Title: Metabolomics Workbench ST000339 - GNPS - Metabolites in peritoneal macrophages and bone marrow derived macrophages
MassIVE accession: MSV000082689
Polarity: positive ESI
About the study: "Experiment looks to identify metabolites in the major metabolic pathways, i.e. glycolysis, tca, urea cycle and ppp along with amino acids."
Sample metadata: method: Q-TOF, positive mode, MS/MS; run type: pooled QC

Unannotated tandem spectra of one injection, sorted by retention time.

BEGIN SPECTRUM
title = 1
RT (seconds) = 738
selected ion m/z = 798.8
ProductMz;Int.
41.9;9
42.5;5
63.6;4
77.7;4
81.6;4
82.2;4
83.9;4
101.0;6
139.6;4
145.3;5
145.4;9
149.5;4
168.0;13
253.3;8
273.1;4
365.6;4
485.4;4
507.6;5
526.8;6
597.6;4
663.4;8
711.8;4
739.9;4
769.1;4
798.6;6
798.7;25
798.8;100
798.9;8
END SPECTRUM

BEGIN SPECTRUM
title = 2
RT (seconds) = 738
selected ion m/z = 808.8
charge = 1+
ProductMz;Int.
40.3;2
44.5;2
47.2;3
69.2;3
106.1;4
108.5;3
123.1;8
138.9;5
144.4;2
166.2;2
168.0;13
208.1;4
217.1;3
240.4;2
247.5;3
258.8;3
262.6;2
291.1;3
481.1;3
489.1;5
542.2;3
549.9;3
605.6;8
611.9;3
651.0;5
793.7;3
808.8;100
808.9;11
END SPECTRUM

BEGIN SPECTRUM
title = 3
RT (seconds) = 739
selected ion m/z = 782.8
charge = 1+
ProductMz;Int.
48.8;5
57.5;4
78.4;7
80.2;9
80.9;8
85.1;4
111.3;5
113.3;4
115.6;4
120.7;11
131.4;4
144.1;4
168.0;8
229.4;5
237.6;4
260.7;7
265.4;7
271.2;4
394.3;4
476.3;4
503.3;4
578.7;5
592.6;4
599.5;4
656.5;5
775.7;4
782.8;100
783.0;5
END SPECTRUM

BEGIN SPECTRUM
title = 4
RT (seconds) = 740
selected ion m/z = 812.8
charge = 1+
ProductMz;Int.
44.2;4
86.8;4
121.3;14
145.6;4
153.1;5
201.0;9
204.7;5
207.2;4
214.8;4
247.8;9
271.2;11
280.4;4
308.2;5
344.7;5
494.3;8
527.8;5
531.6;4
569.6;5
578.4;4
593.1;6
634.6;5
644.4;4
669.2;4
761.3;5
778.7;9
812.8;100
813.1;4
813.2;4
END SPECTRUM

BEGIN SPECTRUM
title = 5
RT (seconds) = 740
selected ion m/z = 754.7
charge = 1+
ProductMz;Int.
48.4;5
58.0;5
71.4;10
120.4;12
131.0;5
153.8;5
164.6;5
171.6;5
177.7;6
222.2;5
232.5;6
301.2;6
343.1;5
343.3;5
351.6;5
375.2;6
402.5;19
418.0;9
436.6;6
437.3;5
483.4;6
489.3;5
556.3;5
607.2;5
754.7;100
754.8;16
755.0;6
755.1;5
END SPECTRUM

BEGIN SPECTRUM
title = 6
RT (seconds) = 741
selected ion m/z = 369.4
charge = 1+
ProductMz;Int.
43.1;16
55.1;36
57.1;19
67.1;28
69.1;34
71.1;20
79.1;41
81.1;100
83.1;58
91.1;19
93.1;21
95.1;55
97.1;14
105.1;33
107.1;55
109.1;73
119.1;62
123.1;23
133.1;28
135.1;12
147.1;40
149.1;23
161.1;32
175.1;15
189.2;13
201.2;14
215.2;36
369.3;20
END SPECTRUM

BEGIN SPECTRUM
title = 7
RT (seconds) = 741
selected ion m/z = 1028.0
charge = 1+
ProductMz;Int.
60.1;10
61.0;6
81.1;5
91.1;5
109.1;8
149.1;12
161.1;5
207.2;5
247.2;5
287.3;16
355.3;6
369.4;10
501.5;5
566.6;6
681.7;7
695.7;61
695.8;6
696.7;8
703.7;5
707.7;6
721.7;5
739.7;20
740.7;5
751.7;5
984.0;100
985.0;21
1027.8;5
1028.0;61
END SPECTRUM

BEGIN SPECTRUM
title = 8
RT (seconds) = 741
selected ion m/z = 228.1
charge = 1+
ProductMz;Int.
41.5;3
67.0;4
76.4;3
77.0;10
77.2;3
78.0;5
85.9;3
93.1;33
93.1;3
93.3;3
94.1;7
106.1;100
106.1;6
106.5;3
107.1;12
110.7;3
122.6;3
150.0;9
186.1;18
186.1;4
186.2;3
197.3;6
END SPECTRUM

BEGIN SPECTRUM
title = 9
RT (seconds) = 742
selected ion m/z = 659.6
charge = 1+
ProductMz;Int.
45.5;35
75.3;28
81.1;25
83.9;44
95.1;40
97.1;20
109.1;24
120.3;16
123.1;20
124.3;17
135.1;21
137.1;23
149.1;23
218.8;17
303.3;58
319.3;20
321.3;100
334.9;15
336.3;14
347.3;23
359.0;17
363.3;21
425.9;16
497.5;15
533.2;21
613.6;23
623.6;20
641.6;52
END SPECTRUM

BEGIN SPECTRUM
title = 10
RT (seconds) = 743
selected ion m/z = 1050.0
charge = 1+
ProductMz;Int.
56.5;5
58.8;6
59.1;8
96.4;4
142.9;6
144.3;5
195.8;4
211.2;4
230.4;4
248.2;4
249.4;4
287.4;4
297.3;8
300.0;7
356.6;4
364.4;4
474.7;5
556.9;9
615.6;6
795.3;9
829.3;4
842.9;9
941.8;6
981.9;7
997.1;5
1041.0;5
1049.8;9
1050.0;100
END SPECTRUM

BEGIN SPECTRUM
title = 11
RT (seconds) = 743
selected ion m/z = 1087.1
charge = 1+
ProductMz;Int.
46.7;8
48.3;6
51.3;7
52.7;8
55.1;16
59.1;100
59.1;7
60.1;26
67.0;9
71.1;10
146.3;6
168.0;19
181.2;6
301.0;17
390.1;14
390.1;13
515.3;7
546.1;7
561.5;6
683.7;6
898.2;11
916.0;8
919.9;8
988.1;8
988.1;9
998.1;40
1068.9;10
1087.0;42
END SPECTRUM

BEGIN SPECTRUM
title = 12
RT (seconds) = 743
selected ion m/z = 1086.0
ProductMz;Int.
42.0;11
55.6;12
59.1;100
59.1;13
185.1;25
189.1;13
209.2;9
266.5;9
309.2;11
432.1;11
547.7;10
625.7;15
632.6;10
653.5;21
677.0;14
724.4;17
781.7;13
819.7;10
828.2;10
918.9;12
924.6;15
971.0;10
1041.0;26
1085.9;45
1086.0;52
1086.1;38
1086.2;9
1086.3;11
END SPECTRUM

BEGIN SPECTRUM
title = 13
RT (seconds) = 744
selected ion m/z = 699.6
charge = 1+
ProductMz;Int.
40.9;11
43.1;11
57.1;48
69.3;13
71.1;25
71.1;10
73.0;9
83.1;36
85.1;19
101.2;12
105.0;100
107.0;31
111.1;27
133.0;9
143.5;10
155.5;12
202.2;10
228.0;11
283.0;9
325.3;16
379.9;15
409.4;20
429.3;61
429.4;10
454.9;9
597.8;12
699.6;35
699.7;28
END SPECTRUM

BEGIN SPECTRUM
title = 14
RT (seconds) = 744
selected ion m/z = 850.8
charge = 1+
ProductMz;Int.
46.1;7
65.0;6
70.6;6
128.2;8
128.8;6
139.1;15
168.0;10
193.9;7
252.5;6
260.1;10
294.1;14
344.9;10
365.8;10
385.7;7
495.3;6
537.3;7
577.5;9
578.5;8
601.4;12
648.2;6
668.8;6
703.7;16
708.1;7
820.9;8
823.5;6
850.8;100
850.9;53
851.1;9
END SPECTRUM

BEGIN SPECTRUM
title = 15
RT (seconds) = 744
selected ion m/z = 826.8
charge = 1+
ProductMz;Int.
86.9;3
90.8;3
102.4;3
108.4;3
130.9;4
163.8;3
168.0;3
174.2;3
187.1;3
212.4;3
223.2;4
257.8;4
258.9;3
274.1;3
320.4;4
469.6;3
470.4;5
470.4;5
553.5;4
572.0;3
577.6;3
617.2;3
625.2;3
679.3;3
770.4;3
826.8;100
826.9;11
827.0;4
END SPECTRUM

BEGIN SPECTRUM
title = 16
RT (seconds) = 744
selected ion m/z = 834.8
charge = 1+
ProductMz;Int.
56.0;4
65.8;3
69.1;10
90.6;3
96.7;3
119.7;4
168.0;4
213.5;7
225.1;3
245.1;8
248.8;3
249.6;10
259.5;6
269.7;4
293.7;3
298.3;3
381.4;6
393.0;5
442.1;3
450.0;4
526.2;3
530.2;3
705.7;4
713.4;4
729.7;3
732.9;4
800.1;3
834.8;100
END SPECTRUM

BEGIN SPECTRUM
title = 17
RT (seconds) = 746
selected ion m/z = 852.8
ProductMz;Int.
57.8;5
65.5;6
73.6;4
109.1;9
112.1;6
112.2;8
115.8;5
140.3;4
163.4;5
187.2;5
202.4;5
221.8;4
330.7;7
419.3;7
461.1;4
518.0;5
568.1;5
579.5;8
580.5;5
596.5;5
614.9;4
716.6;4
732.8;7
783.8;4
803.1;4
852.7;47
852.8;100
853.0;8
END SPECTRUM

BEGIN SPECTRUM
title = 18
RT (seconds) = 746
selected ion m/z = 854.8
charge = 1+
ProductMz;Int.
95.5;3
111.1;5
125.1;12
125.2;4
165.8;4
205.0;4
213.2;3
258.2;5
282.9;4
292.5;3
294.9;4
295.2;4
328.4;4
385.6;4
390.3;3
397.7;4
404.0;3
444.2;6
446.8;4
494.9;5
600.4;4
611.2;4
699.7;8
724.2;6
854.7;9
854.9;100
855.0;5
855.1;10
END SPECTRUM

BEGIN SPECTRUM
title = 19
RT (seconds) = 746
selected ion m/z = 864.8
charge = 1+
ProductMz;Int.
95.7;11
111.2;12
151.1;4
152.0;4
163.3;15
179.0;4
204.3;4
230.6;4
235.7;5
246.0;4
246.0;4
246.8;4
256.2;4
280.9;4
291.8;4
455.0;5
569.5;4
571.6;4
587.9;4
601.6;6
684.1;4
755.5;4
765.2;4
770.8;4
842.4;5
864.8;100
865.1;4
865.2;4
END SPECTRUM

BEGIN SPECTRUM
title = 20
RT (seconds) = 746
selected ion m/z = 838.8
ProductMz;Int.
48.1;4
62.9;4
76.0;4
79.8;3
96.5;4
111.1;9
149.1;6
170.0;6
216.9;5
291.9;4
355.5;3
372.1;4
382.6;5
412.0;4
448.8;7
562.7;3
565.5;8
569.8;6
621.5;4
625.5;3
709.7;6
748.6;3
784.1;4
838.7;38
838.8;100
839.0;9
839.1;5
839.2;4
END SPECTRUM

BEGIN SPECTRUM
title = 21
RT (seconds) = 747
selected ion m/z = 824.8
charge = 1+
ProductMz;Int.
41.1;8
50.7;7
67.1;14
68.1;8
89.2;8
98.4;7
104.2;37
104.2;10
111.0;7
146.2;7
183.4;7
194.7;7
203.8;10
215.9;7
259.4;9
288.9;8
322.9;7
344.3;7
353.5;32
409.1;11
482.9;12
515.4;11
551.5;54
679.7;10
748.3;7
811.5;7
824.7;46
824.8;100
END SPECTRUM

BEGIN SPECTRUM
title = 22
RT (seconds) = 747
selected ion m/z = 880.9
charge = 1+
ProductMz;Int.
40.3;4
59.6;5
138.4;5
143.4;5
168.0;15
172.1;4
200.0;4
201.9;10
250.3;5
316.0;12
368.1;5
392.5;5
400.4;5
420.3;7
448.0;5
454.1;5
471.6;4
482.5;5
516.7;5
551.6;5
714.8;10
730.6;4
844.0;5
845.8;11
878.6;5
880.8;55
880.9;100
881.1;7
END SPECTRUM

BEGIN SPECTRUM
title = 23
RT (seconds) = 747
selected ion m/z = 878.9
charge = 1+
ProductMz;Int.
66.3;4
147.7;4
150.9;4
159.5;4
169.2;7
180.0;4
189.7;10
203.5;4
206.1;9
222.5;4
263.3;7
290.0;4
307.2;4
329.0;11
329.7;4
412.8;9
441.4;4
488.6;4
494.5;5
496.4;6
516.2;4
575.1;4
634.4;5
814.1;4
850.2;5
873.9;4
878.9;100
879.2;4
END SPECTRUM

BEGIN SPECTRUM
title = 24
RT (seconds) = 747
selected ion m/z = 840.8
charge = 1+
ProductMz;Int.
44.1;5
51.1;5
70.0;8
98.7;6
102.7;9
140.4;5
165.2;8
177.8;5
196.0;4
234.0;4
245.9;6
292.2;11
299.5;5
365.4;4
402.4;4
438.5;4
482.1;4
517.9;5
518.5;6
559.7;4
619.5;15
639.3;5
644.7;6
677.6;4
728.5;10
752.3;5
840.6;4
840.8;100
END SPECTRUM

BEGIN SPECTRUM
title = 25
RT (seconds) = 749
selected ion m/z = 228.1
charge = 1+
ProductMz;Int.
47.0;4
51.0;5
57.1;7
61.0;7
66.1;9
67.0;4
67.1;6
78.0;5
83.2;4
92.0;4
93.1;43
93.1;4
106.1;100
106.1;6
106.1;4
112.0;5
113.1;3
127.6;4
149.0;8
150.0;12
150.1;8
152.7;4
153.0;4
168.0;11
182.1;4
186.1;19
186.1;7
222.8;4
END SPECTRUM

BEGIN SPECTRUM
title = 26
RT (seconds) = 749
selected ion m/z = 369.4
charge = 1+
ProductMz;Int.
42.0;27
53.5;19
56.1;16
61.9;16
67.2;16
69.1;49
71.1;27
72.7;16
81.1;20
89.5;16
93.1;46
105.1;34
109.1;100
111.1;20
122.1;22
123.1;18
135.1;47
135.1;19
145.1;25
147.1;30
161.1;26
180.3;16
189.8;19
234.4;22
275.6;16
291.2;18
334.1;40
369.4;42
END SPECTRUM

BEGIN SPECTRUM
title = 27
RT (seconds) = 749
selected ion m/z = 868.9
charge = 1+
ProductMz;Int.
48.0;4
58.3;5
63.9;5
68.6;5
80.2;5
94.3;6
95.8;4
163.1;7
163.1;4
226.1;7
255.1;12
257.6;4
341.9;5
345.7;5
379.3;6
406.2;4
406.7;4
409.1;5
420.2;5
503.3;8
574.6;5
584.8;6
789.0;4
868.7;15
868.8;65
868.9;100
869.0;18
869.1;4
END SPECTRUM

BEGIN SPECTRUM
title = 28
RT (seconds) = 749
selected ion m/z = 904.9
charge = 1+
ProductMz;Int.
61.2;6
77.7;6
96.9;8
120.4;5
126.6;7
151.9;5
158.0;5
185.1;12
199.7;11
257.6;5
266.3;9
277.3;5
308.8;5
404.2;6
438.0;6
497.4;5
499.6;9
501.7;5
561.4;5
573.8;5
574.2;6
613.1;5
752.1;10
768.4;6
829.2;5
890.1;5
904.9;100
905.0;22
END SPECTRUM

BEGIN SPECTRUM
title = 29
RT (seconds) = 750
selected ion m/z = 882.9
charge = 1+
ProductMz;Int.
47.9;11
81.1;8
89.0;8
94.5;8
145.4;8
169.2;10
226.9;18
227.6;8
264.8;13
303.0;10
305.6;7
326.8;11
401.6;7
423.1;7
450.7;14
484.9;8
496.3;13
596.2;9
607.5;11
629.1;10
742.3;8
765.6;8
784.4;8
789.7;8
837.8;8
882.8;79
882.9;100
883.0;32
END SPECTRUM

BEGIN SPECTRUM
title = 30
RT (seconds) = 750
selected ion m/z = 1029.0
ProductMz;Int.
45.6;9
76.1;9
81.8;10
171.1;39
226.6;10
251.6;15
314.3;13
418.1;9
424.6;8
456.7;9
592.9;9
633.1;13
649.6;28
649.6;9
658.5;19
678.7;10
705.8;10
735.6;33
767.4;20
776.8;10
984.0;8
984.9;8
1011.9;19
1012.0;11
1026.9;17
1028.8;16
1029.0;100
1029.2;9
END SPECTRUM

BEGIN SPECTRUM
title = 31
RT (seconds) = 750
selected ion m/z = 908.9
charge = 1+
ProductMz;Int.
49.8;6
62.3;5
71.1;7
71.2;10
91.8;6
147.5;6
154.2;7
163.2;7
177.3;6
200.2;7
227.0;5
316.9;6
384.0;5
410.6;5
475.1;5
478.8;8
513.7;5
569.2;5
607.6;6
749.5;5
753.0;5
790.4;5
853.1;5
891.8;14
897.8;5
908.8;35
908.9;100
909.1;6
END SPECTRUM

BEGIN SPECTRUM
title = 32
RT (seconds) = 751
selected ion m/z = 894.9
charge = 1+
ProductMz;Int.
75.2;8
110.9;7
168.0;13
171.3;11
205.5;19
222.3;11
278.5;8
307.6;8
309.0;8
364.0;13
371.4;14
373.3;7
409.4;7
429.4;7
459.4;11
488.7;8
506.1;7
544.0;8
562.5;20
730.6;27
859.8;8
860.8;19
863.9;7
892.0;9
894.8;73
894.9;100
895.0;28
895.1;8
END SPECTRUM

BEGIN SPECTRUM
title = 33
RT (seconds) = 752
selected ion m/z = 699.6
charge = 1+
ProductMz;Int.
57.1;46
71.1;100
71.1;17
77.0;32
85.1;49
89.0;14
104.5;16
105.0;92
106.5;17
108.4;17
111.1;14
112.1;29
113.1;43
121.4;15
222.5;15
253.3;15
304.0;15
358.6;28
386.8;14
429.3;59
430.3;20
447.3;20
532.2;22
535.4;17
537.5;35
645.4;14
648.1;14
699.6;55
END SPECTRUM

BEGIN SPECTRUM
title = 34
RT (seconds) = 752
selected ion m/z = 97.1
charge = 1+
ProductMz;Int.
46.2;19
48.1;19
48.5;20
56.1;100
58.2;23
61.5;18
71.9;15
78.9;18
END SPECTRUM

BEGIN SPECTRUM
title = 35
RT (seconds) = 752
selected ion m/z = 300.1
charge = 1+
ProductMz;Int.
41.4;12
43.1;26
43.1;12
44.4;15
52.2;16
69.8;14
72.1;24
79.1;51
82.3;15
82.9;25
84.6;14
87.1;24
93.1;16
106.1;100
106.4;13
121.4;14
128.2;24
149.3;18
153.3;12
170.8;16
175.1;38
175.9;13
183.9;13
271.8;12
282.1;17
283.4;13
300.1;36
300.2;18
END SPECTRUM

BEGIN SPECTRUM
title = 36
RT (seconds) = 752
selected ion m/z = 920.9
ProductMz;Int.
45.9;6
51.0;5
70.1;5
70.8;10
89.2;5
97.5;7
109.1;6
120.8;11
146.5;5
147.0;5
157.4;6
176.3;5
195.2;9
199.0;5
217.7;5
233.3;5
329.5;7
348.3;7
401.5;7
473.9;5
583.6;5
651.6;14
764.1;8
769.2;7
781.8;11
861.3;7
920.7;9
920.9;100
END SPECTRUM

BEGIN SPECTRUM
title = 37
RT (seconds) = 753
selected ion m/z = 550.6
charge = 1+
ProductMz;Int.
44.9;5
55.8;5
71.1;6
107.2;5
117.8;6
124.0;6
129.9;5
154.0;8
155.5;5
164.4;5
182.5;5
221.8;6
226.2;12
227.3;5
243.9;23
263.5;5
296.3;8
310.3;6
334.4;5
373.3;7
373.9;5
407.6;5
446.9;5
458.7;5
522.8;6
533.7;5
550.6;100
550.8;6
END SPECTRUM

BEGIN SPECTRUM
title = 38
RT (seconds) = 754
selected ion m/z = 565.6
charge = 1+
ProductMz;Int.
62.1;34
66.3;11
73.8;11
114.2;11
115.7;11
123.7;11
139.0;11
152.7;13
176.2;25
250.6;17
282.3;68
292.9;10
295.0;15
299.1;25
299.3;36
299.4;12
309.3;41
309.3;23
310.3;100
327.3;65
337.2;12
338.4;15
348.9;17
490.0;10
490.9;10
498.1;13
528.6;13
565.6;26
END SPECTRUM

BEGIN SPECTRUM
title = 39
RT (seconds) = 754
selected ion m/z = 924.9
ProductMz;Int.
45.6;8
61.1;5
70.5;8
84.3;6
88.3;9
101.4;5
131.2;5
165.8;8
168.3;9
169.2;6
188.8;5
216.9;17
267.1;19
293.7;13
305.3;6
368.4;6
497.4;5
584.8;5
618.4;5
651.1;6
737.0;10
749.2;6
776.7;9
842.2;5
884.6;8
889.8;5
924.9;100
925.1;10
END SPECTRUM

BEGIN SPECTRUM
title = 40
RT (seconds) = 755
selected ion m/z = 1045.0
ProductMz;Int.
57.0;15
82.2;19
84.1;29
117.9;14
124.7;20
153.3;15
173.0;15
189.2;25
217.1;44
249.0;15
270.1;15
284.9;14
313.7;14
325.7;14
369.4;14
370.3;16
384.1;31
528.0;15
560.4;20
819.3;15
823.7;17
933.5;14
987.3;14
1044.7;17
1044.8;22
1045.0;100
1045.1;22
1045.4;19
END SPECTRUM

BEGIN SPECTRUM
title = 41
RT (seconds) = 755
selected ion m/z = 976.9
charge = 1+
ProductMz;Int.
51.4;9
57.1;16
57.1;10
90.0;9
93.3;10
102.2;9
108.9;14
199.2;29
205.9;15
214.0;7
226.4;9
341.6;7
343.4;24
406.8;12
428.5;22
498.9;9
591.4;11
687.4;9
703.5;7
740.9;18
741.0;9
771.8;16
776.3;9
895.0;9
935.3;22
976.7;18
976.9;43
976.9;100
END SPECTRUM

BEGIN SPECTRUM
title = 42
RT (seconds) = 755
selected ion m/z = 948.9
ProductMz;Int.
63.4;8
84.5;10
92.1;7
108.3;8
116.2;7
116.8;7
121.9;7
157.8;8
181.1;8
182.4;7
210.9;14
216.9;7
218.9;10
235.8;9
236.8;6
299.4;7
620.2;8
676.8;8
730.8;9
741.1;7
812.5;8
825.2;7
854.9;7
928.2;7
948.7;9
948.8;57
948.9;100
949.0;14
END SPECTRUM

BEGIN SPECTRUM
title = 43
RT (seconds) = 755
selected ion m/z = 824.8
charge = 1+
ProductMz;Int.
66.0;8
69.7;8
98.8;9
119.5;7
253.3;12
263.4;8
265.4;20
282.0;8
389.0;9
446.9;13
467.0;8
546.7;8
551.5;100
551.7;15
552.8;10
552.8;11
595.5;8
614.4;9
628.8;8
637.7;22
669.0;9
703.3;8
715.3;9
720.4;15
785.5;7
824.6;30
824.7;33
824.8;10
END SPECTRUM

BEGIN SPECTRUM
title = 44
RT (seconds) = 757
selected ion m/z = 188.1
ProductMz;Int.
40.1;10
52.2;8
55.3;8
69.6;8
84.8;11
91.0;8
92.0;15
93.1;100
93.1;11
93.1;9
94.3;10
107.8;12
111.1;9
116.2;9
118.0;9
120.7;10
127.5;8
137.2;8
152.2;10
173.8;9
184.3;11
188.3;9
END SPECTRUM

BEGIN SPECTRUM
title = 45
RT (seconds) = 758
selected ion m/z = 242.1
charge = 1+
ProductMz;Int.
43.1;18
51.5;6
54.3;6
56.1;14
68.6;8
79.0;6
91.6;12
92.0;39
92.1;9
93.1;13
104.1;18
105.2;12
106.1;100
106.1;11
106.3;7
140.0;6
142.6;6
155.7;6
194.2;6
194.8;6
213.1;8
236.4;10
237.2;6
END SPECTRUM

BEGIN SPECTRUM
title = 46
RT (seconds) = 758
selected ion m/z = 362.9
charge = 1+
ProductMz;Int.
51.4;5
52.7;6
53.6;5
61.1;13
64.9;9
65.4;5
71.7;5
80.3;5
80.5;5
88.3;7
91.0;100
91.0;14
105.8;5
109.1;8
110.0;5
124.7;5
135.4;5
148.2;5
159.5;5
175.2;6
175.8;5
231.2;5
232.7;5
279.8;4
308.7;5
311.0;9
313.4;5
END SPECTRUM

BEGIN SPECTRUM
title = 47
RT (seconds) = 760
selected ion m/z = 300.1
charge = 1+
ProductMz;Int.
51.7;5
78.0;9
85.9;5
87.3;5
92.0;9
93.1;50
98.7;6
102.8;6
106.1;100
107.4;6
116.8;12
120.0;10
120.2;5
125.1;6
136.4;5
147.1;16
147.1;13
149.0;5
157.2;5
196.1;6
208.1;9
208.1;7
230.5;5
236.1;9
252.4;5
264.1;23
280.4;6
300.1;73
END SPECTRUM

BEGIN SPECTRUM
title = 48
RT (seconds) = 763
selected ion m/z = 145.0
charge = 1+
ProductMz;Int.
41.0;34
45.3;10
47.8;12
53.8;14
62.9;100
63.0;18
74.5;12
82.7;10
83.5;10
93.5;49
93.9;11
97.6;10
99.5;34
104.1;17
112.2;16
END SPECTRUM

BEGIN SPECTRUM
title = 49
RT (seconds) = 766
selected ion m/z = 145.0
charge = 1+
ProductMz;Int.
41.0;14
43.1;9
62.9;100
63.3;17
67.1;10
70.9;21
71.1;9
85.5;9
104.0;55
104.0;10
104.8;10
105.9;12
111.5;10
117.3;12
118.5;8
122.1;12
128.4;19
END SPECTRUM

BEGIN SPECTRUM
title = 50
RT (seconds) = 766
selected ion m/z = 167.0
ProductMz;Int.
41.0;75
41.0;7
44.7;8
46.5;11
48.3;9
60.4;8
74.7;7
80.0;18
80.0;8
81.9;7
85.0;100
85.3;7
104.0;9
128.5;7
141.6;9
END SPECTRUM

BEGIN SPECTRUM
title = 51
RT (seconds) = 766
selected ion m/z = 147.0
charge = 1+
ProductMz;Int.
43.6;7
52.3;7
52.6;7
54.3;7
58.5;6
59.9;16
64.9;100
65.0;14
65.0;6
79.3;7
81.5;6
87.9;8
109.5;7
116.0;6
END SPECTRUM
